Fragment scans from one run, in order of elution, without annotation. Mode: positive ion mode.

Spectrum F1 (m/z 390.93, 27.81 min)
112.68 = 0.061
148.43 = 0.071
149.04 = 1.000
163.02 = 0.040
166.72 = 0.618
180.73 = 0.050
259.69 = 0.044
260.56 = 0.135
278.05 = 0.026
278.73 = 0.633

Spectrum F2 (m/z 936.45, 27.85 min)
294.48 = 0.102
351.04 = 0.115
477.26 = 0.119
514.72 = 0.123
589.27 = 1.000
607.24 = 0.241
627.15 = 0.209
645.22 = 0.176
724.36 = 0.103
755.52 = 0.129
771.22 = 0.128
773.40 = 0.098
883.60 = 0.109
917.77 = 0.101

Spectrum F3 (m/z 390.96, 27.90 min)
112.70 = 0.030
148.99 = 1.000
162.99 = 0.039
166.74 = 0.555
180.66 = 0.032
260.54 = 0.120
278.69 = 0.694

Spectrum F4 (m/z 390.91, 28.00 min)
112.75 = 0.038
148.98 = 1.000
166.13 = 0.046
166.77 = 0.589
180.55 = 0.039
259.74 = 0.035
260.48 = 0.178
277.91 = 0.022
278.72 = 0.797

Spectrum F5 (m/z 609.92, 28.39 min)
224.87 = 0.052
237.93 = 0.186
264.81 = 0.091
266.78 = 0.100
282.96 = 0.048
284.52 = 0.216
298.38 = 0.204
354.86 = 1.000
372.89 = 0.048
386.53 = 0.132
548.20 = 0.090
562.74 = 0.223
576.79 = 0.075
591.17 = 0.128

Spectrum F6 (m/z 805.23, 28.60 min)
412.78 = 0.182
413.97 = 1.000
536.64 = 0.066
596.62 = 0.037
759.34 = 0.070
787.22 = 0.099

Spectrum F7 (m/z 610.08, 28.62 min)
220.74 = 0.066
238.64 = 0.158
266.94 = 0.043
284.84 = 0.279
298.48 = 0.123
312.33 = 0.063
354.88 = 1.000
370.90 = 0.046
386.42 = 0.092
576.85 = 0.033

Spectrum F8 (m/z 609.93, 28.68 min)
238.26 = 0.180
267.00 = 0.221
268.89 = 0.050
282.55 = 0.084
284.54 = 0.145
298.37 = 0.183
354.80 = 1.000
513.68 = 0.023
591.10 = 0.021

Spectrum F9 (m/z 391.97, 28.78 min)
112.83 = 0.046
149.01 = 1.000
149.82 = 0.038
166.74 = 0.490
260.36 = 0.194
278.72 = 0.738
279.86 = 0.043

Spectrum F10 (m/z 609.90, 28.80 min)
238.50 = 0.192
267.11 = 0.258
268.87 = 0.185
280.71 = 0.020
284.73 = 0.557
298.37 = 0.128
312.69 = 0.025
324.88 = 0.076
338.04 = 0.140
354.81 = 1.000
370.79 = 0.054
386.54 = 0.217
520.45 = 0.135

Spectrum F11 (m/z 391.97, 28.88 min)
112.63 = 0.031
148.99 = 1.000
150.01 = 0.063
166.73 = 0.506
260.44 = 0.167
261.49 = 0.021
278.78 = 0.683
279.69 = 0.022

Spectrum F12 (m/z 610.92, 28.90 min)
236.91 = 0.024
238.72 = 0.027
239.69 = 0.044
266.95 = 0.136
280.79 = 0.097
284.57 = 0.333
285.67 = 0.051
298.60 = 0.155
299.76 = 0.028
316.49 = 0.061
354.80 = 1.000
355.82 = 0.375
370.93 = 0.088
415.12 = 0.043

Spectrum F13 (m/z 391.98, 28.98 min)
112.18 = 0.022
112.81 = 0.023
148.99 = 1.000
150.01 = 0.024
166.71 = 0.411
260.35 = 0.148
278.00 = 0.055
278.78 = 0.516
279.75 = 0.023

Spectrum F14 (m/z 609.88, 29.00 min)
220.97 = 0.048
237.98 = 0.043
238.75 = 0.050
267.00 = 0.074
268.84 = 0.057
283.49 = 0.041
284.78 = 0.186
293.70 = 0.048
298.56 = 0.219
316.22 = 0.053
354.88 = 1.000
370.87 = 0.153
386.45 = 0.079
488.76 = 0.259

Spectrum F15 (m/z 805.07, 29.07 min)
299.35 = 0.046
413.05 = 0.476
414.09 = 1.000
466.75 = 0.023
787.18 = 0.131
789.03 = 0.022

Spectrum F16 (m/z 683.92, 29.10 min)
284.78 = 0.261
324.81 = 0.168
341.09 = 0.332
343.06 = 0.094
358.46 = 0.758
369.99 = 0.063
370.96 = 0.045
372.77 = 0.057
428.89 = 1.000
477.12 = 0.100
479.54 = 0.070
488.55 = 0.281
677.79 = 0.087

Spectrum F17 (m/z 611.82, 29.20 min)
238.53 = 0.128
267.12 = 0.059
268.83 = 0.121
270.27 = 0.098
284.60 = 0.252
285.83 = 0.117
286.71 = 0.093
298.50 = 0.110
299.61 = 0.092
354.86 = 1.000
355.88 = 0.636
356.76 = 0.173
371.76 = 0.119
593.66 = 0.051

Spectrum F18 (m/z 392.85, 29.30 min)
112.57 = 0.040
148.96 = 1.000
149.96 = 0.686
163.72 = 0.026
166.70 = 0.419
167.64 = 0.155
259.98 = 0.052
260.64 = 0.067
261.59 = 0.110
262.68 = 0.033
277.96 = 0.027
278.71 = 0.283
279.75 = 0.515

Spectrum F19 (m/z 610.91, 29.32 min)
238.70 = 0.045
267.02 = 0.068
268.01 = 0.047
268.89 = 0.093
284.54 = 0.260
285.85 = 0.076
298.11 = 0.084
298.91 = 0.042
354.81 = 1.000
355.84 = 0.319
370.69 = 0.092
372.04 = 0.093
386.64 = 0.065
415.73 = 0.050

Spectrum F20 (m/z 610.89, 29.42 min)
238.57 = 0.049
267.00 = 0.111
268.03 = 0.024
269.04 = 0.042
284.64 = 0.195
285.53 = 0.029
298.64 = 0.123
299.48 = 0.032
354.83 = 1.000
355.89 = 0.311
370.64 = 0.048
372.05 = 0.053
386.24 = 0.036
489.09 = 0.044

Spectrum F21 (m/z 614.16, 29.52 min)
271.02 = 0.742
272.86 = 0.197
284.99 = 0.240
294.71 = 0.446
298.33 = 0.261
300.43 = 0.435
313.82 = 0.979
334.33 = 0.236
355.77 = 0.646
356.77 = 1.000
358.95 = 0.726
375.00 = 0.361
569.18 = 0.554
610.84 = 0.816

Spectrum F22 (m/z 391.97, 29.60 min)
112.60 = 0.028
148.98 = 1.000
150.22 = 0.026
166.15 = 0.034
166.76 = 0.400
259.77 = 0.027
260.53 = 0.180
278.71 = 0.652

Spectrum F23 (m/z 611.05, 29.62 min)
238.41 = 0.036
266.86 = 0.106
267.79 = 0.039
268.89 = 0.067
284.82 = 0.417
285.73 = 0.167
298.15 = 0.060
299.07 = 0.190
299.79 = 0.081
354.82 = 0.570
355.93 = 1.000
371.59 = 0.057
373.38 = 0.037
419.47 = 0.057

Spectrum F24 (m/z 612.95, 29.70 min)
269.00 = 0.256
270.18 = 0.276
284.12 = 0.106
285.85 = 0.364
287.81 = 0.164
298.57 = 0.262
300.39 = 0.126
354.86 = 0.725
355.80 = 0.826
356.77 = 1.000
357.82 = 0.511
372.92 = 0.116
490.95 = 0.298
594.29 = 0.437

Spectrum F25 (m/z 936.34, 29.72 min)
276.98 = 0.527
295.35 = 0.281
366.73 = 0.652
443.26 = 0.412
451.24 = 0.465
535.34 = 0.325
589.28 = 1.000
627.30 = 0.284
645.13 = 0.319
701.32 = 0.265
709.49 = 0.243
746.22 = 0.276
781.38 = 0.541
901.27 = 0.398

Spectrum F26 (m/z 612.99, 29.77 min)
239.56 = 0.163
241.86 = 0.115
269.07 = 0.382
285.68 = 0.475
299.18 = 0.556
300.28 = 0.156
300.92 = 0.123
303.70 = 0.141
354.85 = 0.379
356.10 = 0.339
356.89 = 1.000
357.83 = 0.735
372.34 = 0.133
500.74 = 0.114

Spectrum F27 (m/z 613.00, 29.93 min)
268.81 = 0.115
284.06 = 0.165
284.88 = 0.106
285.61 = 0.354
286.73 = 0.165
298.03 = 0.135
299.41 = 0.167
354.82 = 0.507
355.85 = 0.292
356.90 = 1.000
357.91 = 0.590
500.77 = 0.255
574.95 = 0.102
578.93 = 0.140

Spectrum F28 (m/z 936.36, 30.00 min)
334.36 = 0.401
502.39 = 0.354
517.19 = 0.417
535.22 = 0.744
588.93 = 1.000
607.03 = 0.806
627.31 = 0.535
645.23 = 0.574
729.44 = 0.335
773.44 = 0.414
780.36 = 0.337
791.57 = 0.534
795.65 = 0.455
865.47 = 0.837

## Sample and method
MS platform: LCQ Advantage
Treatment: taurolithocholic acid (TLCA)
Run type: medium control
Study: Biofilm inhibitor taurolithocholic acid alters colony morphology, specialized metabolism, and virulence of Pseudomonas aeruginosa
Repository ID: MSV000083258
